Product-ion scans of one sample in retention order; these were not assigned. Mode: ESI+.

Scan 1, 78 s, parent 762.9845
246.929 6
455.985 7
477.994 10
537.995 7
540.003 11
582.031 10
602.028 27
677.962 9
695.972 39
721.951 29
737.958 8
739.961 100
740.976 15
741.967 11

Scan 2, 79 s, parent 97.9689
77.990 2
78.984 2
86.009 6
87.004 58
88.007 5
90.948 8
95.013 4
96.010 100
96.088 2
97.968 5

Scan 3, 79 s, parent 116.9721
74.932 16
76.936 20
88.063 15
88.992 22
90.948 13
92.949 100
94.946 36
97.006 12
97.968 16
104.953 15
110.958 12
116.969 59

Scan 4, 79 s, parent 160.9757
88.933 14
97.968 42
98.967 15
113.963 65
115.977 38
116.973 13
117.981 20
118.945 18
131.976 100
133.971 16
137.965 10
141.960 48
142.964 13
160.972 34

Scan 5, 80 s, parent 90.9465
78.993 67
87.005 100
88.024 69
89.000 53
90.948 53

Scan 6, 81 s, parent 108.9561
77.999 9
86.006 5
87.004 72
88.953 4
90.944 7
92.049 3
95.011 16
96.010 100
99.012 4
99.947 9
100.097 3
104.017 3
104.041 5
105.015 18

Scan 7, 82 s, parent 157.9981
90.946 14
97.968 11
106.991 28
113.966 19
114.972 25
117.934 14
125.002 100
125.959 12
128.951 38
131.977 22
135.947 24
143.012 12
146.962 37
153.957 32

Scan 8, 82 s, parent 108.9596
82.015 3
86.006 3
87.003 79
90.946 8
95.015 6
96.010 100
97.954 3
99.946 2
100.944 3
104.017 3
105.011 6
108.961 3

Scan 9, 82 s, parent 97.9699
77.999 3
86.006 10
87.004 72
88.953 4
90.948 4
96.010 100
97.969 3

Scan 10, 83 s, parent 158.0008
95.973 13
106.992 71
114.972 74
115.980 12
125.003 100
128.951 75
131.973 33
133.973 17
135.944 11
139.962 16
146.963 27
153.000 19
153.955 70
158.002 35

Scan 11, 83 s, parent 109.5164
77.997 4
81.033 2
86.007 10
87.004 100
87.995 3
90.902 5
90.949 4
92.900 3
95.013 2
96.009 77
99.015 13
99.946 9
104.967 3
105.015 14

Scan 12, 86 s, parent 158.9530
90.947 13
97.968 54
106.992 66
113.963 100
114.971 40
115.980 23
125.003 46
128.951 78
131.974 88
135.945 28
141.958 52
146.961 75
149.980 12
153.955 56

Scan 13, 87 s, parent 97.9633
78.000 6
86.006 7
86.971 3
87.004 72
88.920 6
90.949 11
96.009 100

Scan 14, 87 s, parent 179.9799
95.972 11
102.949 8
111.969 32
113.983 10
129.979 25
131.976 17
139.964 39
141.960 7
150.953 9
156.924 8
157.944 11
157.971 100
159.968 22
175.986 19

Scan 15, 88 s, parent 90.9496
87.005 100
87.506 62
88.009 18

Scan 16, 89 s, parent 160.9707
90.947 13
97.967 35
98.976 15
113.963 46
114.969 12
115.980 27
116.969 19
117.978 24
131.974 100
132.974 37
134.975 12
136.952 37
141.959 72
160.969 18

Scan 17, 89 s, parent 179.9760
85.026 9
111.968 32
113.966 17
113.983 22
122.973 10
128.971 10
129.980 31
131.974 17
139.963 41
145.976 12
157.973 100
159.970 36
175.982 21
177.980 9

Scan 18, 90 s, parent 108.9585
84.005 4
86.005 3
87.004 63
89.865 3
90.902 3
95.010 9
96.009 100
97.939 4
99.013 4
99.947 7
104.017 3
105.014 14
107.020 4
108.958 5

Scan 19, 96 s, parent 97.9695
74.953 4
81.941 3
86.005 7
87.004 73
87.084 4
88.005 3
90.011 3
90.948 11
95.011 9
96.010 100
96.073 3
97.968 5

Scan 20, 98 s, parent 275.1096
128.142 7
131.976 8
180.869 7
188.918 7
205.873 7
209.890 9
215.902 8
218.921 8
245.865 8
246.909 8
253.879 7
258.873 11
266.911 7
275.110 100

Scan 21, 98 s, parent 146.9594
90.947 11
97.006 10
108.962 6
114.970 10
118.942 9
119.972 7
121.965 10
123.963 100
124.016 6
128.950 17
130.008 12
130.083 5
136.954 26
146.960 29

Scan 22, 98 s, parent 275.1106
150.963 6
197.007 8
197.900 10
211.951 7
232.980 6
248.011 7
250.934 6
252.854 6
253.882 15
253.965 10
261.845 6
261.949 7
265.914 6
275.112 100

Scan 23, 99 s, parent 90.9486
87.004 100
87.505 55
88.004 18
90.948 8

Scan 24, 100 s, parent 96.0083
85.991 11
86.005 10
87.003 56
96.009 100

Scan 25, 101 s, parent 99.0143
77.999 13
84.995 3
87.005 59
87.050 3
87.079 4
90.947 2
96.009 100
96.051 2
97.011 7
99.011 9

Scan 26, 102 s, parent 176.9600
114.971 49
124.999 84
128.951 34
133.931 36
134.999 40
135.929 42
135.944 45
145.021 61
146.959 91
152.932 42
153.952 36
158.001 100
167.025 49
173.022 34

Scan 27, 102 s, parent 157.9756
78.997 18
97.006 15
106.991 58
113.964 17
113.984 15
116.973 15
125.002 100
126.958 23
128.948 22
131.976 26
135.945 28
146.961 58
152.997 16
153.956 41

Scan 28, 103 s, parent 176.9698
91.054 29
107.992 36
108.957 38
113.964 33
114.971 42
118.921 36
119.051 59
124.999 58
152.994 27
158.006 55
167.997 28
168.023 28
168.959 36
176.972 100

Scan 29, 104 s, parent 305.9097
176.991 10
179.877 11
203.004 12
208.945 10
215.904 15
226.895 25
235.870 12
253.877 100
254.890 24
261.050 10
271.893 11
276.894 38
281.873 22
282.884 28

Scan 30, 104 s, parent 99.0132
87.005 39
88.009 3
90.947 11
96.009 100
97.009 4
99.013 9

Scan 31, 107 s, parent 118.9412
74.953 76
76.933 53
97.009 87
108.959 53
114.957 79
116.968 100

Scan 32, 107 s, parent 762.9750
309.953 12
435.981 12
519.998 12
540.003 30
602.021 16
622.027 11
677.972 12
695.980 43
696.972 15
719.955 12
721.957 22
739.971 100
740.966 33
741.960 11

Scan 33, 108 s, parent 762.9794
331.961 12
393.975 12
435.984 11
457.984 11
518.005 15
538.028 11
540.008 13
582.021 15
602.035 11
677.952 20
695.974 31
721.958 12
739.961 100
740.961 18

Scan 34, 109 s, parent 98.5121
86.004 2
87.004 65
87.105 2
88.005 3
90.949 5
95.017 2
96.010 100
97.010 7

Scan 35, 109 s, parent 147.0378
102.091 10
108.958 14
112.021 8
116.964 14
118.941 10
119.975 20
122.969 12
123.964 61
125.031 9
130.008 11
133.035 8
134.029 30
136.953 12
147.038 100

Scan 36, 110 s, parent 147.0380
90.947 6
101.853 5
112.017 8
116.961 5
118.943 18
119.974 12
123.964 62
133.958 8
134.030 31
134.974 9
136.952 16
137.048 5
142.022 9
147.038 100

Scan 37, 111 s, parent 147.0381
90.948 16
108.957 12
116.957 6
118.940 9
123.964 47
131.974 8
132.953 7
133.978 8
134.030 38
134.973 11
135.034 6
136.953 38
143.033 18
147.037 100

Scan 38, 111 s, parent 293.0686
178.999 21
180.873 9
205.014 17
221.085 12
238.204 8
241.803 8
242.891 9
249.047 14
252.973 22
260.982 12
287.863 12
289.866 8
291.101 9
293.067 100

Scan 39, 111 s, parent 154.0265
90.949 10
99.049 9
108.958 15
113.965 74
116.966 7
131.974 100
132.011 11
133.958 11
134.973 16
146.973 9
148.026 8
149.991 9
150.969 8
154.027 41

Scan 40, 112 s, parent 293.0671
116.966 16
179.001 10
205.014 24
207.983 8
208.984 9
222.015 8
223.029 11
223.040 11
249.043 30
252.976 12
268.976 10
269.943 8
291.086 10
293.067 100

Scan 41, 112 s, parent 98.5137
86.004 3
87.004 86
90.947 10
95.011 8
96.010 100
97.009 2

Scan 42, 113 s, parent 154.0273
109.961 33
113.064 10
113.963 100
124.102 12
125.108 9
126.025 12
131.974 88
132.024 17
134.028 11
141.022 25
144.045 9
146.028 10
149.986 20
154.029 98

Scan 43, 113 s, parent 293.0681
129.979 9
133.025 9
145.020 10
179.003 15
205.015 22
214.019 10
223.020 18
249.040 63
252.965 15
260.897 9
275.004 11
282.991 9
291.095 12
293.066 100

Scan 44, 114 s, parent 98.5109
86.006 4
87.004 65
87.092 2
90.948 7
95.013 8
96.009 100
97.010 2

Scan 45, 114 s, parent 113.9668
84.894 2
90.947 100
91.001 2
91.949 2
100.942 17
108.012 3
108.958 41
113.964 94

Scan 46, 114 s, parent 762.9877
393.982 10
455.952 12
538.010 11
540.013 19
562.012 10
602.023 38
622.018 10
678.975 13
695.975 44
719.966 9
721.953 26
739.885 10
739.968 100
740.961 11

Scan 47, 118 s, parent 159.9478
90.948 21
97.969 41
113.965 60
114.969 48
115.977 31
128.951 48
131.973 100
132.968 14
135.945 24
137.944 13
141.962 27
146.962 29
149.983 13
153.958 19

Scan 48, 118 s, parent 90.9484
78.999 13
87.004 100
87.033 14
88.002 31
89.007 19
90.947 20

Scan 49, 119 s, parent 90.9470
82.013 13
87.006 64
87.027 10
88.005 100
89.005 13

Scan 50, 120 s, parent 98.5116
78.000 3
82.994 3
86.007 2
87.004 86
90.947 2
95.010 3
96.009 100
97.009 4

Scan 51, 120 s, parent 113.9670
90.947 100
100.943 14
108.959 39
113.964 98

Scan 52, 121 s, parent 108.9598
82.997 2
86.007 5
87.005 77
87.041 4
87.109 3
90.949 3
95.012 10
96.009 100
98.016 5
99.017 5
99.947 7
100.944 3
105.014 22
108.960 3

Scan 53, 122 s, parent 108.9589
77.999 3
86.006 8
87.004 62
90.947 4
95.012 6
96.010 100
99.950 3
104.015 2
105.015 17
108.958 2

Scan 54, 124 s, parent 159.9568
97.969 46
113.964 100
114.971 37
115.977 16
116.974 18
125.960 11
128.952 49
131.975 85
135.946 29
141.958 39
142.961 10
146.962 50
149.985 23
153.957 68

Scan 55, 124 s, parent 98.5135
74.953 3
77.998 5
87.005 78
88.954 2
90.949 5
91.955 3
95.011 11
96.010 100
96.108 3

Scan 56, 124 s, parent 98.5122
77.998 4
86.006 2
87.004 64
88.004 2
90.948 4
96.009 100
97.010 8

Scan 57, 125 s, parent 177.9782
87.044 22
114.982 36
118.940 23
119.051 53
130.977 27
131.975 23
132.961 63
134.939 23
134.960 38
150.014 100
150.972 37
152.963 23
168.040 23
175.990 26

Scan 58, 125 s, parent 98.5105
86.006 3
87.004 56
90.947 10
95.012 5
96.010 100

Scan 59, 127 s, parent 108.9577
77.998 8
84.115 4
86.007 12
87.004 95
90.946 9
95.012 9
96.009 100
99.014 5
99.947 5
104.015 4
105.014 5

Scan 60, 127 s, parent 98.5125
86.009 6
87.004 66
88.004 2
90.948 5
95.012 5
96.009 100
96.108 2
97.008 6

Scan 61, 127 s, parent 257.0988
85.056 9
97.064 7
117.089 6
153.128 8
189.017 8
197.905 9
199.902 8
205.018 6
231.007 8
234.921 15
234.963 7
239.157 10
253.881 8
257.100 100

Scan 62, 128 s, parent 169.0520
105.964 5
117.043 4
134.958 5
135.028 5
136.978 5
146.041 9
146.972 6
147.038 32
154.973 5
156.032 6
157.993 7
160.060 5
160.993 7
169.051 100

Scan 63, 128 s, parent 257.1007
89.059 19
107.071 9
113.102 9
131.975 7
137.084 8
177.113 9
206.923 9
210.920 7
224.924 7
235.091 7
235.916 13
241.874 7
251.912 9
257.100 100

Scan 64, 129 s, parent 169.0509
89.061 2
116.963 4
132.958 1
134.029 2
134.975 4
138.033 2
139.053 3
139.982 1
146.042 1
147.040 21
148.037 1
150.971 1
156.980 1
169.051 100

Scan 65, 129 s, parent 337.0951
116.964 11
176.982 11
178.996 14
193.012 8
205.012 18
223.026 8
239.059 8
249.043 34
290.876 11
291.123 9
293.068 25
306.856 8
335.110 26
337.093 100

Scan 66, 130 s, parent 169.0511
108.960 1
116.963 3
126.043 1
132.958 1
134.029 4
134.974 2
138.036 1
146.040 2
146.091 1
147.039 25
148.019 2
148.055 3
160.995 1
169.051 100

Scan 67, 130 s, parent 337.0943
116.963 7
176.986 5
179.000 6
205.012 15
211.938 3
223.028 5
247.022 4
248.034 5
249.042 21
263.063 7
290.873 4
293.068 18
335.100 15
337.094 100

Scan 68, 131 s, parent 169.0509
116.963 4
125.024 2
132.955 1
134.031 3
134.974 4
138.032 1
139.052 2
144.983 1
146.041 1
147.038 27
148.006 1
148.040 1
156.045 1
169.051 100

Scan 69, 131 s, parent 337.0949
134.974 4
179.001 9
205.017 14
222.020 3
248.036 7
249.043 23
251.075 4
263.055 8
277.094 4
290.877 8
293.067 21
294.072 5
335.107 25
337.095 100

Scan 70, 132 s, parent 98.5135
77.995 3
86.005 3
87.004 64
88.004 4
90.947 8
91.947 2
92.017 3
95.014 2
96.010 100
97.007 11

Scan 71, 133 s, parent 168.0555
77.036 9
84.960 24
102.970 15
116.964 11
133.026 11
134.970 9
138.033 9
147.038 39
149.952 25
150.952 9
151.108 9
154.992 10
162.004 18
168.055 100

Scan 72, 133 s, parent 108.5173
76.999 7
77.998 9
86.006 58
87.005 78
90.946 4
95.013 42
95.082 5
96.009 100
97.014 10
99.948 22
104.018 7
105.014 4

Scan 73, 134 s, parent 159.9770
90.949 29
97.969 62
107.950 28
113.963 61
114.969 28
115.978 50
117.933 21
128.950 51
131.974 100
135.946 46
136.952 17
141.957 48
146.961 95
153.955 27

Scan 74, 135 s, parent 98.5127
81.992 3
87.005 64
87.096 3
88.006 3
90.947 5
95.012 2
95.972 2
96.009 100
97.012 4

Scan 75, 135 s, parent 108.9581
77.999 4
86.006 5
87.005 94
90.946 2
95.012 9
96.009 100
97.011 3
98.016 3
99.949 9
105.014 14
108.955 4

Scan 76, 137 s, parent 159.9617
90.949 24
97.969 79
113.964 100
114.972 72
115.980 44
125.962 38
128.951 51
131.973 78
133.991 23
135.945 27
136.953 24
141.959 58
146.963 66
153.957 38

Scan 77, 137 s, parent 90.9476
77.998 17
87.004 84
88.006 100
88.032 40
89.003 19

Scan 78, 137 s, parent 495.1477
156.987 8
171.138 8
205.986 7
226.847 7
237.057 7
249.884 8
281.015 8
298.826 9
316.046 8
354.887 10
408.106 8
455.241 10
462.975 8
495.149 100

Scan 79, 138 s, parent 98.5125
77.998 9
87.005 80
90.948 8
95.013 2
96.009 100
97.012 5

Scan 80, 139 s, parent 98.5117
82.997 3
86.007 9
87.004 100
90.898 3
90.949 10
96.009 97
96.987 2
97.010 24

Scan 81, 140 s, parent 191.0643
116.964 2
121.967 3
132.957 2
138.033 3
147.038 27
148.039 2
149.954 3
160.045 2
160.995 4
167.975 4
169.051 9
179.000 15
182.059 2
191.064 100

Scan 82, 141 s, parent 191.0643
89.059 2
116.963 2
121.965 2
134.975 2
138.034 5
147.038 20
160.045 5
167.968 3
168.052 2
169.050 12
176.984 3
179.001 10
182.058 3
191.065 100

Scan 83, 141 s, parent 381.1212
133.970 9
179.000 11
205.015 10
222.017 4
223.027 3
248.033 6
249.043 19
293.067 14
294.069 3
335.090 3
337.093 18
338.097 2
379.128 8
381.121 100

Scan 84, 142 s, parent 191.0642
105.962 2
116.963 4
121.968 3
132.959 2
134.973 4
138.033 3
147.038 25
160.043 3
160.990 2
167.963 2
169.050 12
178.999 14
182.059 2
191.064 100

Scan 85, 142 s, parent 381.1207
176.988 4
179.001 12
205.015 15
222.020 4
247.027 3
249.040 17
251.080 3
292.062 4
293.067 20
307.089 4
337.095 23
338.097 5
379.130 22
381.119 100

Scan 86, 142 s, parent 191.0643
89.059 2
121.966 3
134.031 1
134.971 2
138.033 2
146.043 1
147.038 19
160.044 2
161.067 2
167.968 2
169.052 10
179.001 4
182.058 3
191.065 100

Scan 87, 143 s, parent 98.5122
87.005 63
87.065 2
88.007 3
89.961 2
95.989 2
96.009 100
97.010 3

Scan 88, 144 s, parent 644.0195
239.137 73
261.904 100
305.854 90
310.223 67
354.820 67
355.797 77
381.745 65
417.121 77
447.168 67
455.230 63
483.460 67
536.855 73
567.605 65
609.736 100

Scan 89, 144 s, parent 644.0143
292.067 10
320.808 8
341.977 8
354.809 10
366.844 8
476.461 10
567.029 8
572.428 7
582.265 7
599.145 7
604.566 8
622.037 16
641.000 8
644.009 100

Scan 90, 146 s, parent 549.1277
190.880 11
205.016 11
249.038 10
293.068 11
293.363 10
378.133 10
384.723 9
425.142 11
469.171 100
470.172 28
471.179 26
503.371 14
513.682 10
549.131 73

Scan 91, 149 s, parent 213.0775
116.963 6
132.956 3
134.976 6
147.038 25
148.038 5
149.939 3
160.046 9
161.064 3
178.999 10
182.061 8
191.065 11
204.072 3
205.015 7
213.077 100

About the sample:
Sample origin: Homo sapiens
MS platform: maXis
Study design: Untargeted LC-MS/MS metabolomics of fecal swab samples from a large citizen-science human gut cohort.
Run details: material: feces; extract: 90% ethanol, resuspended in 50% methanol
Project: AmericanGut3K dataset
Keywords: Fecal
